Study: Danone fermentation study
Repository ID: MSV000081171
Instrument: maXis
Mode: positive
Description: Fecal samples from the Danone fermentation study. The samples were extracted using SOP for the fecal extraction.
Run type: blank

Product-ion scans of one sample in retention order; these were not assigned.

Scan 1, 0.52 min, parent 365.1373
[
[86.0560, 5]
[118.0679, 5]
[119.0369, 8]
[120.0810, 30]
[136.0740, 5]
[149.0596, 10]
[158.1198, 5]
[163.0343, 5]
[166.0864, 49]
[170.0574, 6]
[182.0692, 6]
[189.9488, 5]
[199.1059, 6]
[208.9986, 5]
[215.1438, 12]
[230.0815, 5]
[230.1348, 5]
[240.0622, 5]
[251.1005, 6]
[279.0746, 6]
[301.1167, 6]
[303.9052, 6]
[311.1213, 5]
[313.6840, 6]
[324.1391, 6]
[349.2019, 6]
[363.1729, 9]
[365.1359, 100]
]

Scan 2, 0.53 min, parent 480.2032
[
[120.0815, 46]
[121.0846, 7]
[166.0870, 100]
[167.0893, 10]
]

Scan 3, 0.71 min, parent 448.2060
[
[127.0875, 3]
[149.0611, 5]
[152.1129, 5]
[159.0622, 3]
[169.0985, 4]
[184.1823, 3]
[187.1110, 5]
[197.0662, 4]
[215.0858, 11]
[218.1267, 3]
[227.0464, 4]
[232.1116, 7]
[235.1448, 4]
[257.1862, 3]
[267.1400, 4]
[268.7607, 5]
[272.3036, 4]
[286.0146, 4]
[313.1405, 4]
[323.1562, 5]
[332.1499, 5]
[333.1415, 4]
[374.1504, 5]
[386.9479, 4]
[389.3051, 4]
[445.2261, 4]
[446.2270, 4]
[448.2024, 100]
]

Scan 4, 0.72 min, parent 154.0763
[
[85.0312, 1]
[95.0489, 1]
[96.0311, 3]
[100.0292, 1]
[105.0404, 17]
[106.0428, 2]
[114.0452, 26]
[115.0533, 2]
[118.1004, 2]
[123.0536, 1]
[125.0583, 7]
[133.0161, 1]
[134.0604, 22]
[136.1069, 2]
[137.0231, 1]
[137.0627, 1]
[138.1286, 1]
[140.0580, 1]
[142.0550, 2]
[154.0769, 100]
]

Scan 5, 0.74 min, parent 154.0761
[
[78.0216, 1]
[96.0380, 3]
[105.0389, 17]
[106.0296, 2]
[114.0442, 34]
[115.0075, 3]
[125.0556, 6]
[131.0046, 1]
[133.0232, 4]
[134.0603, 13]
[136.0391, 12]
[136.1085, 4]
[151.0265, 3]
[154.0756, 100]
]

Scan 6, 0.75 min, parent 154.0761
[
[83.0489, 2]
[96.0343, 4]
[97.0627, 1]
[105.0398, 7]
[108.0452, 2]
[111.0438, 1]
[114.0446, 30]
[119.0902, 2]
[120.8762, 1]
[125.0555, 7]
[134.0621, 16]
[136.0403, 31]
[137.9512, 2]
[144.0296, 2]
[145.0721, 4]
[151.0282, 1]
[154.0763, 100]
]

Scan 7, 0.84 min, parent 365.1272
[
[95.0692, 11]
[114.0614, 13]
[125.0720, 9]
[135.0681, 9]
[136.0610, 13]
[162.0813, 22]
[179.1214, 9]
[181.0506, 12]
[188.0599, 24]
[197.1191, 14]
[205.0933, 12]
[210.7916, 11]
[221.0715, 10]
[223.1623, 12]
[233.0796, 17]
[234.0556, 10]
[251.1550, 12]
[252.0772, 100]
[252.1256, 11]
[258.1183, 12]
[261.0567, 9]
[275.0981, 9]
[283.0961, 14]
[292.0852, 12]
[305.1187, 16]
[345.0959, 9]
[347.2189, 11]
[348.6533, 12]
]

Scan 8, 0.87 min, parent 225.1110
[
[85.0845, 4]
[95.0472, 4]
[96.9992, 3]
[105.0367, 4]
[109.1008, 3]
[116.0689, 5]
[121.0632, 5]
[121.9939, 7]
[123.1179, 3]
[131.9733, 3]
[141.9625, 3]
[143.9634, 3]
[147.0504, 3]
[148.0746, 3]
[151.0388, 8]
[152.0507, 4]
[159.9668, 7]
[164.0742, 4]
[165.0950, 7]
[173.0125, 6]
[180.9962, 3]
[184.1088, 3]
[184.9731, 3]
[190.9647, 3]
[195.1223, 4]
[210.9932, 3]
[219.0498, 3]
[225.1111, 100]
]

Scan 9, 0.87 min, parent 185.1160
[
[82.0776, 6]
[93.0712, 4]
[95.0856, 4]
[97.0654, 5]
[99.0466, 5]
[109.0642, 8]
[121.0677, 5]
[125.0976, 9]
[126.0910, 6]
[127.0780, 4]
[127.9814, 6]
[138.1293, 5]
[141.0931, 4]
[144.9592, 5]
[145.0814, 4]
[149.0849, 5]
[162.0205, 6]
[166.1132, 6]
[166.1352, 4]
[167.0712, 4]
[167.1086, 10]
[168.1140, 12]
[169.0871, 5]
[169.1301, 4]
[175.0866, 7]
[179.9812, 6]
[182.0718, 6]
[185.1149, 100]
]

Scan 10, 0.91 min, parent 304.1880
[
[86.0984, 12]
[91.0535, 8]
[102.0568, 10]
[102.0936, 18]
[117.0924, 7]
[159.1133, 100]
[160.1194, 15]
[161.1037, 8]
[185.1658, 10]
[187.1114, 37]
[188.1052, 11]
[189.1268, 16]
[196.1023, 9]
[197.0791, 9]
[212.0935, 11]
[213.1592, 18]
[214.1534, 7]
[236.0488, 10]
[239.9659, 7]
[240.0424, 8]
[246.1392, 9]
[263.1008, 7]
[275.0186, 9]
[283.0271, 7]
[285.0612, 8]
[291.1518, 9]
[302.2091, 9]
[304.1875, 13]
]

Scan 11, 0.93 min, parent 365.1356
[
[84.0784, 5]
[102.0534, 3]
[120.0811, 4]
[135.0464, 3]
[143.0673, 3]
[148.0622, 4]
[160.0819, 3]
[167.0445, 3]
[170.0607, 4]
[173.0714, 3]
[182.0541, 5]
[185.0859, 3]
[188.0673, 8]
[191.1226, 3]
[202.0831, 3]
[205.1022, 6]
[219.1162, 10]
[226.0560, 2]
[229.1052, 3]
[229.1626, 3]
[231.1703, 17]
[240.1052, 4]
[252.0727, 4]
[255.0177, 3]
[275.1155, 2]
[356.8134, 3]
[363.2216, 3]
[365.1364, 100]
]

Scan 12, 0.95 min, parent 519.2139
[
[118.0687, 5]
[144.0846, 6]
[146.0605, 24]
[188.0716, 100]
[189.0731, 9]
[205.0977, 89]
[206.1014, 12]
]

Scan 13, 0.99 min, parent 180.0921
[
[118.0478, 11]
[125.0971, 9]
[127.0539, 4]
[143.1072, 8]
[144.0644, 7]
[151.0716, 7]
[162.0809, 11]
[171.0867, 100]
[173.0491, 7]
[180.0928, 75]
]

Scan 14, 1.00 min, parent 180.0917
[
[109.0415, 4]
[118.0472, 15]
[125.0957, 12]
[141.0214, 4]
[144.0668, 8]
[162.0825, 9]
[171.0865, 100]
[180.0921, 85]
]

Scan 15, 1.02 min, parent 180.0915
[
[79.0594, 5]
[87.0330, 4]
[104.0540, 6]
[107.0858, 5]
[109.0410, 6]
[110.0726, 4]
[118.0455, 10]
[118.1551, 5]
[118.9104, 5]
[125.0771, 5]
[125.0974, 19]
[126.0808, 5]
[126.1003, 10]
[143.1062, 14]
[144.0608, 8]
[147.0307, 4]
[150.0634, 7]
[157.9743, 6]
[162.0862, 5]
[171.0865, 100]
[174.0555, 6]
[174.1367, 6]
[180.0920, 64]
]

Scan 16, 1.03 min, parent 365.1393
[
[118.0666, 4]
[120.0776, 2]
[123.0507, 2]
[146.0618, 2]
[174.0556, 5]
[188.0687, 11]
[189.0973, 3]
[194.0552, 2]
[199.0623, 2]
[205.0660, 2]
[205.0995, 9]
[207.1425, 2]
[212.0730, 2]
[223.0872, 2]
[227.0385, 2]
[233.0305, 2]
[233.0766, 2]
[257.1054, 2]
[257.1257, 2]
[272.1214, 2]
[281.0894, 2]
[284.1245, 2]
[285.0845, 3]
[286.0587, 2]
[287.1354, 2]
[294.0984, 3]
[321.1740, 3]
[365.1367, 100]
]

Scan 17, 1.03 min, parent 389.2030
[
[125.0985, 5]
[132.0981, 5]
[137.9478, 5]
[149.0576, 8]
[150.0664, 4]
[150.0907, 5]
[179.0087, 7]
[191.1028, 4]
[196.1084, 6]
[199.1212, 4]
[212.1048, 6]
[221.1255, 6]
[225.1392, 5]
[227.0934, 6]
[227.1249, 10]
[228.1331, 6]
[229.1572, 12]
[234.0935, 4]
[243.1293, 6]
[248.1532, 5]
[258.0954, 6]
[270.0279, 4]
[297.0355, 7]
[371.2061, 7]
[385.0107, 5]
[387.1741, 6]
[387.2150, 5]
[389.2033, 100]
]

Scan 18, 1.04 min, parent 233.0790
[
[84.0798, 6]
[109.0621, 11]
[114.0677, 5]
[116.9861, 10]
[141.0099, 7]
[144.0800, 5]
[152.0472, 9]
[152.8115, 10]
[153.0070, 7]
[161.0947, 7]
[163.0057, 11]
[163.0319, 14]
[171.0848, 18]
[180.0920, 14]
[188.9199, 6]
[191.0345, 8]
[196.9094, 7]
[197.0005, 6]
[201.0256, 8]
[206.0468, 6]
[209.0684, 8]
[214.9927, 6]
[215.0676, 5]
[217.0710, 7]
[217.1040, 7]
[218.0749, 13]
[227.0036, 6]
[233.0815, 100]
]

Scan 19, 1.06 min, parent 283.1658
[
[83.0627, 1]
[101.0554, 2]
[105.0234, 1]
[114.0885, 2]
[116.0574, 2]
[122.0361, 2]
[123.1167, 2]
[124.0476, 2]
[129.0888, 1]
[137.1071, 1]
[144.1052, 1]
[157.0542, 1]
[169.1262, 1]
[183.1136, 10]
[184.0430, 1]
[184.0842, 1]
[184.1111, 2]
[194.1141, 2]
[195.0491, 2]
[196.0768, 1]
[221.0813, 1]
[222.1101, 1]
[232.0596, 1]
[236.1284, 1]
[247.0810, 2]
[266.1493, 1]
[267.1222, 1]
[283.1669, 100]
]

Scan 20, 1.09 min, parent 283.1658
[
[82.1116, 2]
[83.0592, 7]
[101.0375, 2]
[105.0461, 1]
[106.0571, 2]
[115.9769, 2]
[122.0824, 2]
[130.0893, 1]
[134.9840, 2]
[136.0783, 1]
[137.0579, 1]
[140.0694, 1]
[146.0591, 1]
[183.1156, 16]
[184.1351, 1]
[186.0029, 2]
[206.1187, 2]
[208.0376, 1]
[214.9472, 2]
[219.0712, 2]
[221.1113, 1]
[239.1447, 2]
[251.0447, 1]
[252.0666, 2]
[255.0660, 1]
[266.1343, 2]
[281.1514, 1]
[283.1669, 100]
]

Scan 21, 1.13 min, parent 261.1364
[
[84.0463, 26]
[86.0994, 42]
[125.0955, 12]
[128.0769, 8]
[130.0526, 29]
[132.1030, 100]
[132.9586, 7]
[133.1056, 12]
[137.0409, 9]
[142.0501, 15]
[143.1092, 21]
[169.0894, 9]
[174.9042, 9]
[175.9348, 7]
[180.8872, 8]
[195.0482, 6]
[195.0919, 7]
[196.0977, 9]
[198.1171, 8]
[209.0710, 7]
[214.1028, 9]
[215.1448, 10]
[224.1045, 13]
[232.0147, 6]
[244.1158, 21]
[245.1159, 7]
[249.0215, 7]
[257.0804, 8]
]

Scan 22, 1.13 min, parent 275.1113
[
[105.0363, 2]
[116.9903, 2]
[120.0782, 4]
[132.0804, 6]
[143.0423, 4]
[148.9834, 3]
[159.0918, 2]
[175.1045, 4]
[178.9215, 4]
[179.0653, 2]
[181.0378, 10]
[197.0408, 3]
[201.0582, 3]
[210.9632, 3]
[212.0682, 3]
[213.0887, 3]
[217.1008, 6]
[227.9463, 2]
[229.0237, 2]
[230.0746, 3]
[235.0297, 3]
[237.0285, 3]
[237.0721, 4]
[255.1540, 3]
[255.7825, 5]
[259.1046, 4]
[259.1474, 4]
[275.1113, 100]
]

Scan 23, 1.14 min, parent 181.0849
[
[87.0426, 4]
[97.9681, 8]
[113.9637, 9]
[121.0662, 4]
[126.0452, 3]
[131.9641, 4]
[133.0159, 3]
[139.0603, 5]
[141.9648, 5]
[156.0106, 4]
[159.9799, 5]
[160.0057, 7]
[164.0828, 4]
[181.0851, 100]
]

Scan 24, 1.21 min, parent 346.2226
[
[81.0738, 4]
[102.0925, 51]
[123.1164, 6]
[151.0327, 5]
[163.0773, 5]
[164.0766, 11]
[172.0802, 6]
[174.0573, 4]
[175.0359, 5]
[184.1027, 5]
[184.1703, 4]
[187.1057, 6]
[204.0535, 5]
[211.0668, 4]
[232.1714, 4]
[233.0405, 6]
[235.9174, 4]
[236.0765, 5]
[249.9212, 6]
[261.0646, 7]
[262.0076, 4]
[281.0627, 5]
[282.1967, 4]
[293.2251, 6]
[298.1223, 7]
[316.1080, 6]
[326.8920, 4]
[346.2240, 100]
]

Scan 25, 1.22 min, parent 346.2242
[
[95.0498, 3]
[102.0919, 29]
[106.0377, 3]
[123.1173, 20]
[159.0309, 3]
[163.0287, 4]
[163.0810, 8]
[164.0403, 3]
[164.0791, 9]
[178.9996, 3]
[181.0520, 4]
[184.1664, 4]
[191.1045, 3]
[215.0611, 4]
[219.0033, 3]
[222.0836, 3]
[224.0511, 3]
[226.0991, 4]
[229.1199, 4]
[239.0942, 3]
[243.0784, 4]
[261.0049, 3]
[281.0685, 3]
[300.8505, 4]
[301.1501, 3]
[319.1647, 3]
[344.1773, 3]
[346.2241, 100]
]

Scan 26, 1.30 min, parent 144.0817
[
[83.0829, 3]
[84.0536, 5]
[85.0667, 8]
[90.9532, 3]
[97.1068, 4]
[98.0630, 5]
[99.9706, 6]
[101.0623, 5]
[107.0843, 9]
[117.9613, 4]
[120.9788, 3]
[122.0206, 3]
[124.9403, 3]
[125.0969, 25]
[144.0835, 100]
]

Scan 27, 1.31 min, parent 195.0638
[
[84.0820, 7]
[105.0353, 19]
[109.9596, 7]
[121.0286, 7]
[121.0600, 6]
[127.0529, 7]
[135.0441, 19]
[146.0597, 9]
[147.0493, 9]
[148.9736, 6]
[149.0973, 6]
[149.9595, 8]
[151.1130, 9]
[154.0871, 8]
[155.0637, 6]
[158.0942, 9]
[170.9756, 8]
[172.0582, 13]
[172.9529, 5]
[175.1238, 12]
[178.1291, 8]
[179.0066, 6]
[179.0329, 10]
[186.0648, 18]
[188.9345, 12]
[190.0336, 6]
[190.9709, 8]
[195.0638, 100]
]

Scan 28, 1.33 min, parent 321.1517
[
[152.0060, 7]
[160.0314, 6]
[170.0840, 8]
[173.0163, 6]
[181.0957, 9]
[188.0556, 7]
[201.0889, 8]
[211.0898, 5]
[211.9790, 6]
[225.9828, 8]
[229.0965, 9]
[235.0934, 6]
[238.0760, 6]
[239.9072, 7]
[241.0764, 8]
[243.0301, 6]
[247.0277, 6]
[247.0531, 6]
[253.0794, 7]
[285.2700, 9]
[289.0515, 6]
[298.9048, 7]
[303.1078, 10]
[303.1378, 24]
[304.1440, 13]
[319.1089, 6]
[319.2263, 7]
[321.1556, 100]
]

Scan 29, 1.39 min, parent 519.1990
[
[116.0103, 10]
[205.0762, 6]
[210.0490, 5]
[218.0843, 4]
[255.0772, 5]
[276.1516, 7]
[302.9266, 5]
[337.0072, 11]
[337.1043, 100]
[338.0716, 7]
[338.1170, 9]
[341.1018, 5]
[373.1243, 5]
[375.1941, 6]
[383.1573, 5]
[385.0751, 6]
[395.1803, 8]
[403.0813, 4]
[403.1796, 6]
[409.2180, 6]
[413.2485, 5]
[435.0830, 5]
[449.0328, 5]
[467.8732, 7]
[472.4570, 6]
[479.3741, 7]
[498.9976, 7]
[507.4883, 6]
]

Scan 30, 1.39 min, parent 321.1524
[
[85.0307, 6]
[86.0944, 8]
[100.9910, 6]
[109.1288, 9]
[118.0632, 7]
[121.0138, 9]
[129.0978, 8]
[137.0020, 7]
[146.1002, 7]
[158.0162, 6]
[163.0476, 8]
[173.1304, 11]
[183.1019, 6]
[189.0601, 6]
[192.0233, 13]
[199.0672, 13]
[213.1261, 8]
[226.0142, 6]
[242.0750, 7]
[245.0896, 7]
[267.1479, 16]
[273.0837, 14]
[279.0009, 6]
[300.9894, 7]
[302.8770, 7]
[303.1441, 46]
[312.9035, 6]
[321.1512, 100]
]
